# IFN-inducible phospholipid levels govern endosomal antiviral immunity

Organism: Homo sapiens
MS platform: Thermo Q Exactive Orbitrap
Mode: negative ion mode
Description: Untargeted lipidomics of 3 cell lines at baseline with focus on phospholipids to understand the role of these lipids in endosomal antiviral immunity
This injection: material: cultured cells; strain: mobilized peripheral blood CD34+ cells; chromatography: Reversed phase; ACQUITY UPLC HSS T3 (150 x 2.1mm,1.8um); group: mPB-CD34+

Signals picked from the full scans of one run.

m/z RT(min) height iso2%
181.009 0.54 3.9e3 -
296.261 0.54 3.9e3 -
239.068 0.56 4.5e3 -
163.040 0.56 4.4e3 -
169.050 0.56 4.3e3 -
218.130 0.56 4.2e3 -
196.902 0.57 4.2e3 -
1465.969 0.57 4.0e3 -
366.995 0.57 3.7e3 -
241.073 0.58 3.8e3 -
237.136 0.58 3.8e3 -
265.218 0.58 3.7e3 -
202.109 0.58 3.7e3 -
255.248 0.59 5.9e3 -
207.089 0.60 3.7e3 -
153.103 0.61 3.2e4 -
220.914 0.61 4.4e3 -
201.078 0.61 4.1e3 -
223.121 0.61 4.0e3 -
190.986 0.61 3.9e3 -
233.868 0.63 5.7e3 -
237.125 0.63 3.8e3 -
255.161 0.65 4.8e3 -
200.955 0.65 4.0e3 -
285.208 0.66 4.3e3 -
228.169 0.66 3.7e3 -
264.136 0.68 5.1e3 -
188.010 0.68 5.5e3 -
171.027 0.68 4.3e3 -
260.141 0.68 3.9e3 -
369.926 0.69 4.0e3 -
205.160 0.70 5.0e3 -
459.919 0.71 5.7e3 -
224.105 0.71 4.6e3 -
239.068 0.71 3.8e3 -
237.136 0.71 3.7e3 -
397.875 0.72 4.0e3 -
266.152 0.72 4.0e3 -
311.137 0.72 5.1e3 -
1380.994 0.72 4.1e3 -
165.078 0.72 4.1e3 -
188.093 0.72 4.0e3 -
158.072 0.72 3.8e3 -
255.161 0.73 5.3e3 -
370.924 0.73 5.3e3 -
165.086 0.73 3.8e3 -
1365.976 0.73 3.8e3 -
160.976 0.74 7.8e3 -
284.163 0.74 4.1e3 -
230.105 0.75 4.7e3 -
366.995 0.75 4.1e3 -
214.906 0.75 3.9e3 -
239.872 0.76 5.3e3 -
210.089 0.76 3.7e3 -
216.929 0.78 5.2e3 -
232.121 0.78 4.4e3 -
223.109 0.78 4.3e3 -
232.110 0.78 4.2e3 -
160.976 0.78 6.8e3 -
480.987 0.78 4.9e3 -
467.969 0.78 4.2e3 -
190.986 0.78 4.0e3 -
207.125 0.78 3.9e3 -
153.103 0.80 2.8e4 -
164.071 0.80 4.2e3 -
228.161 0.80 4.1e3 -
226.120 0.80 4.1e3 -
458.921 0.80 3.7e3 -
378.951 0.82 5.4e3 -
255.247 0.82 5.0e3 -
161.935 0.84 5.6e3 -
169.051 0.84 4.1e3 -
180.103 0.85 4.4e3 -
264.136 0.86 3.9e3 -
159.014 0.86 3.7e3 -
153.103 0.87 3.2e4 -
342.046 0.87 1.3e4 -
669.063 0.87 9.2e3 -
325.313 0.87 4.9e3 -
196.902 0.87 4.5e3 -
364.028 0.87 4.2e3 -
160.892 0.89 1.9e4 -
161.913 0.89 1.8e4 -
587.032 0.89 1.7e4 -
338.068 0.89 1.7e4 -
628.059 0.89 1.3e4 -
672.062 0.89 7.2e3 -
633.130 0.89 7.0e3 -
336.052 0.89 6.9e3 -
399.048 0.89 6.1e3 -
315.895 0.89 5.8e3 -
1380.996 0.89 5.3e3 -
195.103 0.89 4.4e3 -
1281.005 0.89 4.0e3 -
200.859 0.90 2.9e4 -
667.067 0.90 2.0e4 -
240.909 0.90 1.1e4 -
302.535 0.90 9.6e3 -
192.911 0.90 6.6e3 -
160.976 0.90 5.3e3 -
